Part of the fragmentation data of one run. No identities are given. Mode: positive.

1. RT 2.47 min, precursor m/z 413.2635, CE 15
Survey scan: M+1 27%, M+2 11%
Large, > 20 %: 89.0581 124.8694 185.1293 248.8281 268.8583 310.8063 345.2250 355.8510 397.6929 413.2625

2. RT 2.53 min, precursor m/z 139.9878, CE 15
Large, > 20 %: 67.9068 74.0980 102.1757 112.0612

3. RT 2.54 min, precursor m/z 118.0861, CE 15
Large, > 20 %: 118.0880

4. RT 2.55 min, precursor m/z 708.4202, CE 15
Large, > 20 %: 121.0835 424.2549 434.9699 482.0652 494.4657 528.7333 528.8740 551.0302 584.6743 662.6537

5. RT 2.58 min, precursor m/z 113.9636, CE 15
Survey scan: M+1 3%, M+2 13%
Large, > 20 %: 53.0770 55.9344 57.0513 62.0711 79.0415 81.8986 82.8863 82.9043 84.9585 100.9824

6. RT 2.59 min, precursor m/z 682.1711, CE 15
Large, > 20 %: 246.2440 280.9402 489.1187 520.3192 544.7795 544.7875 545.7861 641.0656 647.3336 677.3349

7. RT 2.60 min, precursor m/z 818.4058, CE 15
Large, > 20 %: 455.7772 468.2586 545.9501 791.3634 803.3873 804.6000 804.7985 811.1914 815.0081 818.3940

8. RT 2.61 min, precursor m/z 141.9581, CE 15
Large, > 20 %: 63.5185 100.9578 102.8225 113.0291

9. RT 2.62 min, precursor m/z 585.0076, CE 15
Large, > 20 %: 217.1139 296.8078 305.0526 320.8337 329.6886 445.7270 480.9230 486.2880 488.7673 521.2467

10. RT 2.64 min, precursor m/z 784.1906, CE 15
Large, > 20 %: 459.2486 640.4116 754.1418 777.1954 777.5768 780.3806 780.5814 780.7890 781.1981 784.1921

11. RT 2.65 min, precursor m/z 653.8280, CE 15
Large, > 20 %: 84.0427 86.0964 129.1032 324.1414 405.1815 445.2104 600.9034 644.3343 650.5009 653.8329

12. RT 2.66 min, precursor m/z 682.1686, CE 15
Large, > 20 %: 136.0618 239.1187 419.3892 423.2970 450.7547 485.9029 545.2938 632.3081 636.4847 680.0038

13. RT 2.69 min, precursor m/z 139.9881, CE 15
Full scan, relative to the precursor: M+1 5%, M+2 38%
Large, > 20 %: 55.0098 124.9943

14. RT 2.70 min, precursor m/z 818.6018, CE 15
Large, > 20 %: 153.1045 290.0722 407.6699 544.7835 637.7996 653.9995 709.0068 709.7047 793.8912 816.4557

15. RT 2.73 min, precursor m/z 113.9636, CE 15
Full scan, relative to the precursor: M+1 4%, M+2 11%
Large, > 20 %: 63.2818 94.1731 98.7818 107.9207 111.6742

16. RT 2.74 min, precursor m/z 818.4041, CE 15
Large, > 20 %: 151.9659 297.3629 377.8840 407.8358 476.0869 507.3023 661.1322 676.3182 785.5508 809.5504

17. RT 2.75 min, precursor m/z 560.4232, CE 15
Large, > 20 %: 110.0727 132.0812 193.1114 300.8704 314.7229 366.1928 433.8360 459.2553 500.9506 546.2692

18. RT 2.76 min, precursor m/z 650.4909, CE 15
Large, > 20 %: 110.0697 167.0820 187.1415 384.2276 459.2552 607.8170 609.8414 615.3145 624.3044 631.9674

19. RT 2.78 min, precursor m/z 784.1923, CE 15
Large, > 20 %: 450.2515 477.5677 661.3603 672.6758 776.6705 776.9885 780.5847 780.5985 780.7882 784.1899

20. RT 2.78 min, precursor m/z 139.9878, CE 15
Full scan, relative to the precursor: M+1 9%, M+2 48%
Large, > 20 %: 60.9224 81.0688 96.9148 96.9598 98.9595 99.1194 100.9561 102.0151

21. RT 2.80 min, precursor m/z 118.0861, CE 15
Large, > 20 %: 109.2532 115.4476

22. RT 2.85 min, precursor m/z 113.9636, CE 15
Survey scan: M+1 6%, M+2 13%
Large, > 20 %: 54.0042 57.9991 60.0591 76.0463 90.8884 92.9945 100.9652 102.9150 104.0757 104.9564

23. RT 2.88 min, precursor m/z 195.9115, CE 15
Large, > 20 %: 72.9362 108.0517 113.9632 122.9487 127.8728 174.9852
Medium, 5–20 %: 120.9532 128.0509 150.9626 169.1002

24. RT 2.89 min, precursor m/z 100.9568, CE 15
Large, > 20 %: 74.0952 74.8191

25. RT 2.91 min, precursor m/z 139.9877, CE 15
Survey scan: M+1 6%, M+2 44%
Large, > 20 %: 62.8938 66.9491 70.9803 85.8715 86.9422 93.8566 96.0178 98.0760 102.1056 111.0912

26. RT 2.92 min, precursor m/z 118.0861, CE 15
Large, > 20 %: 54.4443 54.4709 54.7715 87.2777

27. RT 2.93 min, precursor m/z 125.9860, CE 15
Large, > 20 %: 82.4320

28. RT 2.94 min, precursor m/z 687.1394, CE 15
Large, > 20 %: 307.0817 388.0155 432.3195 481.4608 518.7482 521.4478 536.4542 590.3967 679.9993 683.3407

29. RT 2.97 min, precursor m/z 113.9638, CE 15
Large, > 20 %: 50.0739 51.0183 66.0701 67.8820 69.0794 90.9714 96.8849 97.9138 104.8915 109.1008

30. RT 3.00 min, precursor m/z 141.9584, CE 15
Large, > 20 %: 53.4487 98.9614 102.0131

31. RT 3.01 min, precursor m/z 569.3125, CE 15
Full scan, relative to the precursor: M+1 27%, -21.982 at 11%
Large, > 20 %: 129.1017 173.0132 275.1079 300.8162 313.0807 325.8266 336.7774 477.9182 547.0183 569.3074

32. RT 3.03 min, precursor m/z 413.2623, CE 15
Large, > 20 %: 206.8747 249.8375 250.8312 265.8062 266.8362 270.8001 283.8396 293.7754 317.8870 413.2673

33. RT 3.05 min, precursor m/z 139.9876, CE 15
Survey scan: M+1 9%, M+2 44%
Large, > 20 %: 80.0147 80.0341 97.0812 101.0571 103.0197 118.8889 128.0023 128.0460 133.9228 136.8936

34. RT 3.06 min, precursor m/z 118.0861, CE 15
Large, > 20 %: 60.4556 118.0856

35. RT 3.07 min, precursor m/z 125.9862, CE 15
Large, > 20 %: 63.8804 76.9057 108.4127 109.9608

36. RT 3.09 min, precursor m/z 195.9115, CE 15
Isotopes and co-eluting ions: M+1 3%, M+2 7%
Large, > 20 %: 70.9574 72.9355 72.9388 106.9541 113.9634 122.9584 138.9677 139.9637 145.0159 181.0914

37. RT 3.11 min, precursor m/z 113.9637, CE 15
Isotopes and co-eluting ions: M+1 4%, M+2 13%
Large, > 20 %: 59.0347 62.9153 71.1017 75.9675 79.9167 91.9541 103.1410 104.9564 110.1223 111.9636

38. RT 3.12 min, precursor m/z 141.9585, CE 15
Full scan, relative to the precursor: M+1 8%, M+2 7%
Large, > 20 %: 59.9311 60.9850 126.1267 128.0592 139.9924

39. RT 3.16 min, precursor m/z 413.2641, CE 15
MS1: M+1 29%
Large, > 20 %: 148.8402 241.9211 248.8241 266.8118 276.7923 276.8805 298.9289 301.1444 339.8287 413.2662

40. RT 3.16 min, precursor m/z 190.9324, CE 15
Large, > 20 %: 68.9412 70.9426 88.9569 95.0841 104.9587 107.0476 132.8975 135.0454 150.9165 152.9039

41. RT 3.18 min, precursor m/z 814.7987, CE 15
Large, > 20 %: 86.0231 180.0201 410.0341 544.7736 550.3638 569.3280 751.8771 757.3744 798.9044 814.8069

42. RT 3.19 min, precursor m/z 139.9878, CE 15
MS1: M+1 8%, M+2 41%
Large, > 20 %: 70.1316 89.8352 130.2171

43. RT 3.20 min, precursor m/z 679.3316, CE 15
Large, > 20 %: 148.0095 298.2102 402.6775 471.2140 602.0461 613.2744 613.3442 618.2756 651.6469 676.1613

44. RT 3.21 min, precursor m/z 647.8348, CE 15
Large, > 20 %: 341.1160 366.1764 433.2834 433.7337 508.7188 524.9911 526.7106 562.8332 618.7633 644.2904

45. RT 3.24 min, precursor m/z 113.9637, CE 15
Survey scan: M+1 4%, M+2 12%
Large, > 20 %: 73.0491 76.0046 77.0584 80.0986 81.0714 83.9443 90.0503 100.1290 101.9660

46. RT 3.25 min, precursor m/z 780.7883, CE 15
Large, > 20 %: 491.9051 657.9867 724.0309 753.9046 757.5739 768.7665 777.1979 780.7951
Medium, 5–20 %: 484.2349 719.6663

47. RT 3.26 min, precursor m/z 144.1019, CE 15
Large, > 20 %: 85.1019 144.1017

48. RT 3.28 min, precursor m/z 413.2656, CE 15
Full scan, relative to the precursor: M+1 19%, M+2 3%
Large, > 20 %: 124.9908 282.8058 289.1368 291.1695 302.1456 384.7879 409.4193
Medium, 5–20 %: 265.8055 301.1341 303.1418

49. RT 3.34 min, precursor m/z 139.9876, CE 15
Large, > 20 %: 98.9623 98.9838 102.0127 108.9112

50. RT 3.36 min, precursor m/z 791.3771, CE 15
Large, > 20 %: 147.0410 272.1219 355.2368 602.2814 657.3748 673.2777 697.4017 710.9353 737.0398 791.3759

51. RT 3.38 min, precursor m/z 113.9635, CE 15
Large, > 20 %: 53.9383 70.0901 81.0972 91.9288 100.0521 101.9115

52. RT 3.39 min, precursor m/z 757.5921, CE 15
Large, > 20 %: 282.2301 323.2199 332.1555 415.7494 423.7461 449.1498 464.3223 483.2512 715.7279 753.9946

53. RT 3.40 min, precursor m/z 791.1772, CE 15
Large, > 20 %: 395.7647 412.0611 461.6828 539.2929 578.2243 582.6682 664.6552 746.9319 778.0995 787.7776

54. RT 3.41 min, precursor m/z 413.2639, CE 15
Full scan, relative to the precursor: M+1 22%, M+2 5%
Large, > 20 %: 156.9082 209.8588 212.8233 267.8444 269.9246 280.7621 281.8172 296.2038 302.1400 413.2591

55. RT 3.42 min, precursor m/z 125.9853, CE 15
Large, > 20 %: 87.6692

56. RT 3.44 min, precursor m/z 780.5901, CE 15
Large, > 20 %: 470.7034 511.6704 522.1405 650.2913 701.1669 747.5681 771.5128 773.9854 777.5854 780.5847

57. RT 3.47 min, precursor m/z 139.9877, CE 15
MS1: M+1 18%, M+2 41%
Large, > 20 %: 57.9356 100.9573 102.0106 123.0898

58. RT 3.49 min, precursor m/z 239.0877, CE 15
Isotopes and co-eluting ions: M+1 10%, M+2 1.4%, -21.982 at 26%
Large, > 20 %: 113.9624 122.9509 133.9104 156.8685 156.8976 170.8659 172.8594 175.8780 201.9656 239.0876

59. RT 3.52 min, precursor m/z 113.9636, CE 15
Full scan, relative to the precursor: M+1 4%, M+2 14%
Large, > 20 %: 71.9125 84.9754 85.0854 89.0908 99.0634 100.9032 102.9610 106.0654 108.1076 110.9000

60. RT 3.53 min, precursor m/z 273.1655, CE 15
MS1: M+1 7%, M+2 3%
Large, > 20 %: 85.9028 148.9094 150.9085 150.9135 152.9043 156.8865 185.8633 246.1946 273.1616 273.1670

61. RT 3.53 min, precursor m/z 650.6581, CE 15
Large, > 20 %: 152.0865 302.8524 322.9883 435.7913 446.8595 484.8436 543.0160 550.3114 598.1161 643.3688

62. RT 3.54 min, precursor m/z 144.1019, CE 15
Large, > 20 %: 103.9560 104.0091 106.0054 134.0003

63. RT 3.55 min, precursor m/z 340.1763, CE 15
Large, > 20 %: 118.9230 122.0614 127.0363 133.9034 180.8707 234.8653 236.8565 242.7704 251.8541 262.8249

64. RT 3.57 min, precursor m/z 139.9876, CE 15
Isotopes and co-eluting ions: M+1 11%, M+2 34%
Large, > 20 %: 60.0280 67.8859 69.9467 78.9304 89.8980 94.9925 95.1152 98.9624 123.9882 126.9742

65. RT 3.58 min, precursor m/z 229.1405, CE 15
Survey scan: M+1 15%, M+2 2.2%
Large, > 20 %: 103.0085 114.1222 117.0688 130.9006 148.9919 149.9079 163.9725 167.9117 169.9981 229.1396

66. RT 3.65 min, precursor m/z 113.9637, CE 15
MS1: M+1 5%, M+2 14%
Large, > 20 %: 55.9898 57.9685 64.0831 72.0534 77.0475 77.9132 81.0522 94.8912 103.9245 110.9247

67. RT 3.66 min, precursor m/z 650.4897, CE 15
Large, > 20 %: 135.9470 299.2538 343.0191 376.0865 378.3569 470.4236 483.7886 530.7839 588.3961 619.3220

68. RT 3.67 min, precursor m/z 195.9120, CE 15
Large, > 20 %: 72.9374 113.9379 113.9613 113.9667 118.9210 126.8985 126.9748 142.0646 142.0811 153.9954

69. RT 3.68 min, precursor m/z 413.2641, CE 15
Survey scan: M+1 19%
Large, > 20 %: 192.8706 260.7069 301.1412 307.8026 314.8721 323.2554 327.8732 354.7733 354.8482 413.2641

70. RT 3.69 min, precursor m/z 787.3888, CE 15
Large, > 20 %: 306.2163 344.3600 359.0676 387.0731 497.9886 539.8859 562.3276 709.0096 720.3832 785.3707

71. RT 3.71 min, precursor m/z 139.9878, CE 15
Large, > 20 %: 81.9913 91.9807 92.8617 94.9761 98.1362 98.9604 101.9709 102.8519 126.1683 136.0772

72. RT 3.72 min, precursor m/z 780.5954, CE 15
Large, > 20 %: 67.0972 215.1412 335.0042 397.0084 405.4411 422.2783 431.5240 459.7608 521.5010 705.9786

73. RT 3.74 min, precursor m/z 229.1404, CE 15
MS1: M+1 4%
Large, > 20 %: 67.0151 112.9206 130.8982 133.0789 150.9153 168.9293 177.9318 184.8131 187.8733 229.1436

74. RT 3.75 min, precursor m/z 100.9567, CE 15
Large, > 20 %: 68.4587 69.2912 73.2772 73.4644 74.1874

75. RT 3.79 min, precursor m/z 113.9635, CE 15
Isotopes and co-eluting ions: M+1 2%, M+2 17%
Large, > 20 %: 54.0334 59.9800 62.0571 64.9204 70.9349 76.9611 81.0067 85.0188 99.0543 99.0760

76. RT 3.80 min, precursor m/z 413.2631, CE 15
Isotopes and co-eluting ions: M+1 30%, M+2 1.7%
Large, > 20 %: 211.9950 239.2733 239.9622 301.1380 304.8675 313.1852 326.3107 337.6601 383.9488 413.2639

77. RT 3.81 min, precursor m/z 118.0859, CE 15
Large, > 20 %: 72.9977

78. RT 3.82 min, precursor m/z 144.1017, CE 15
Large, > 20 %: 91.0540 136.9894 144.0992 144.1056

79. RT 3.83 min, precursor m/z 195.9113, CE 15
Large, > 20 %: 57.9345 106.9675 113.9635 118.9157 120.9526 133.9639 135.9566 138.9627 170.0575 178.9296

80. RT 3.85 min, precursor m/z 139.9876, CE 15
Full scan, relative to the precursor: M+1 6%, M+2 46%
Large, > 20 %: 60.9410 63.9631 70.0678 95.0844 98.9616 110.8823 118.9944 130.0702
Medium, 5–20 %: 105.1183

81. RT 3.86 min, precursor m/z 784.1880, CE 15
Large, > 20 %: 212.0563 319.7595 322.1259 327.7027 346.1027 587.1411 637.1924 674.5749 780.3817 784.1964

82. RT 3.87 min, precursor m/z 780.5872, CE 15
Large, > 20 %: 194.0955 203.1273 425.9282 566.3396 634.4635 644.0555 660.5063 722.3152 739.5308 777.1870

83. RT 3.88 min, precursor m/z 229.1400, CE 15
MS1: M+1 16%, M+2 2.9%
Large, > 20 %: 97.9937 132.9016 132.9057 148.9117 148.9169 150.9055 158.0984 174.1251 189.9257 192.8714

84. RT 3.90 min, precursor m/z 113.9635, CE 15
Large, > 20 %: 58.9311 80.8888 88.0377 89.9820 103.9462 105.0395 106.0256 106.8870 108.0445 111.8548

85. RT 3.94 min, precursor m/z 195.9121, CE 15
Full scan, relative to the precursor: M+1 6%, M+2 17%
Large, > 20 %: 72.9371 112.9602 113.9621 115.9632 120.9519 127.9020 138.9638 180.0426 187.1295
Medium, 5–20 %: 113.9655

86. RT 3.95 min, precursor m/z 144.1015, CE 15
Large, > 20 %: 92.1489 102.0119 124.9181 144.0978

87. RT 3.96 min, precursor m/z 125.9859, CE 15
Large, > 20 %: 84.9607 86.9523 110.0354

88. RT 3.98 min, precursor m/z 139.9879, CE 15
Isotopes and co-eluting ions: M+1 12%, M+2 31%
Large, > 20 %: 52.0033 76.9706 78.0058 85.0219 92.0211 95.9959 106.9789 111.0508 119.9010 130.0659

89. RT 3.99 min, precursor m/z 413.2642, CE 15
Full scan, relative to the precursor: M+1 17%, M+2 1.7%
Large, > 20 %: 159.0256 159.0329 235.9277 254.2333 281.9734 330.8424 355.8028 374.4544 398.7346 413.2634

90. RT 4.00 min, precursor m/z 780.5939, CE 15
Large, > 20 %: 90.9760 211.1120 213.9569 390.0793 502.1960 589.8809 656.4004 669.2675 675.9223 676.7033

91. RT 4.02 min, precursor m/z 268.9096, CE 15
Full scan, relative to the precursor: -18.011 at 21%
Large, > 20 %: 71.9401 77.0388 128.9879 129.0655 132.9024 160.8836 183.0843 198.9264 213.8646 226.8738

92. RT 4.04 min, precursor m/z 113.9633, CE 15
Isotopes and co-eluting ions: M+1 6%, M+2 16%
Large, > 20 %: 60.9594 69.9923 73.0641 75.0152 75.8727 82.9381 91.1134 93.8940 106.9608 109.1005

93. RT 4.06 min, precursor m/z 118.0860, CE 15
Large, > 20 %: 118.0831 118.2218 118.2993

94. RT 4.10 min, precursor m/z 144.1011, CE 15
Large, > 20 %: 102.0134 144.1003

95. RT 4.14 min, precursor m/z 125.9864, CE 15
Large, > 20 %: 56.8174 118.0917

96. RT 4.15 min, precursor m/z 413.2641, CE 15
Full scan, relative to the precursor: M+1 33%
Large, > 20 %: 177.0084 184.1346 238.0411 293.9965 301.1394 314.2037 342.2879 355.7722 413.2582 413.2653

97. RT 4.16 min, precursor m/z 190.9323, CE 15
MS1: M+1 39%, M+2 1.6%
Large, > 20 %: 84.9372 110.9653 132.1414 136.0462

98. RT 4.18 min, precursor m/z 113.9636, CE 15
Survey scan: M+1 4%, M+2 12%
Large, > 20 %: 61.0197 62.0026 65.0516 65.9462 70.0565 70.0800 85.9372 91.9034 100.0969 108.1207

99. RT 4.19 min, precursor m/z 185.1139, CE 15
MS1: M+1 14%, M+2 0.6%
Large, > 20 %: 78.9840 91.9137 96.9637 101.9620 102.9531 103.9963 117.9473 125.8331 127.9783 131.9746

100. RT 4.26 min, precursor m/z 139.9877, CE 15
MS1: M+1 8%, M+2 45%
Large, > 20 %: 50.0237 61.9768 76.0418 98.9635 104.1380 106.0609 119.1575 121.1354 122.0675 133.1490

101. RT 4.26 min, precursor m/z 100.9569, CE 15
Large, > 20 %: 55.9468 66.8970

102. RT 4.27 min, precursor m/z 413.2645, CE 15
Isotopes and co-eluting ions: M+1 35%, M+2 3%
Large, > 20 %: 86.9563 93.0998 145.0280 213.8243 264.9385 265.8051 295.1956 355.6617 362.8662 413.2646

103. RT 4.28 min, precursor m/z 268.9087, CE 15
Large, > 20 %: 128.8931 157.8872 159.9507 164.9227 166.0564 185.8837 187.9793 208.8688 210.8800 260.7810

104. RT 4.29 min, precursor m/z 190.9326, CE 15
Large, > 20 %: 77.0387 84.9484 104.9603 107.0478 135.0408 135.0459 148.9184 156.1622

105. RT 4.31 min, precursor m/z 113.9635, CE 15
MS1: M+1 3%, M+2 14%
Large, > 20 %: 55.0245 66.0843 69.0882 69.9301 75.9193 87.8614 87.8984 108.0048

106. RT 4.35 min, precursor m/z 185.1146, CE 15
Large, > 20 %: 52.8027 97.9894 144.4252 146.8973 164.6941

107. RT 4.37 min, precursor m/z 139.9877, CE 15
Large, > 20 %: 66.0204 72.8933 80.9041 82.0566 99.8785 100.8880 102.0149 103.9133 104.0720 136.8429

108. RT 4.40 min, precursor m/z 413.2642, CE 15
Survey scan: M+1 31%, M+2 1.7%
Large, > 20 %: 107.0495 177.0140 233.8584 254.8645 264.8405 302.8183 307.7022 312.3074 353.7595 396.2600

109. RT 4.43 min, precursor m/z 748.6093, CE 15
Large, > 20 %: 188.0689 455.7910 529.9675 547.2849 550.6762 576.1613 614.4871 641.5909 652.2778 702.5710

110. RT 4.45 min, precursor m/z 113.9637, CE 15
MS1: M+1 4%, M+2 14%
Large, > 20 %: 55.0784 65.0402 75.0634 78.9414 82.0133 83.0575 86.8826 89.9813 110.1487 111.8711

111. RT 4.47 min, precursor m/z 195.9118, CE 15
Large, > 20 %: 95.0613 98.9610 113.9617 114.0943 114.9639 120.9528 138.9649 139.9762 143.1627 144.0998

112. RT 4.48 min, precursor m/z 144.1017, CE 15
Large, > 20 %: 101.1207

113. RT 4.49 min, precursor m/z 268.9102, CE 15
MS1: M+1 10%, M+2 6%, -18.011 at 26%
Large, > 20 %: 110.9737 138.9646 160.8811 180.9192 193.0710 198.9311 206.8741 227.9240 232.9034 236.9332

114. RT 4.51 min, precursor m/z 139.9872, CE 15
Large, > 20 %: 60.9368 77.0734 80.0781 96.0799 98.9618 102.9340 105.8714 114.8572 115.0605 136.0813

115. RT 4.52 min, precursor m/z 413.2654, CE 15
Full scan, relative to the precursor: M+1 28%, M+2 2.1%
Large, > 20 %: 123.0568 158.0699 217.2623 242.7991 257.0636 265.9913 301.1419 307.2997 395.2252 413.2666

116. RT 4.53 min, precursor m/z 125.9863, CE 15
Large, > 20 %: 84.0784 96.7321

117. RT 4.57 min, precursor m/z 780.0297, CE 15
Large, > 20 %: 128.9551 201.0826 316.8877 542.7364 648.6219 650.6905 653.5760 701.1016 706.6082 717.7048

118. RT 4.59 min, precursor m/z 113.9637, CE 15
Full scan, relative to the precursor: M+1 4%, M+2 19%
Large, > 20 %: 54.0131 73.0473 77.0433 89.9117 90.0887 91.8757 91.9226 97.9800 100.8612 101.0578

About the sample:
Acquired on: Waters SYNAPT G2-S
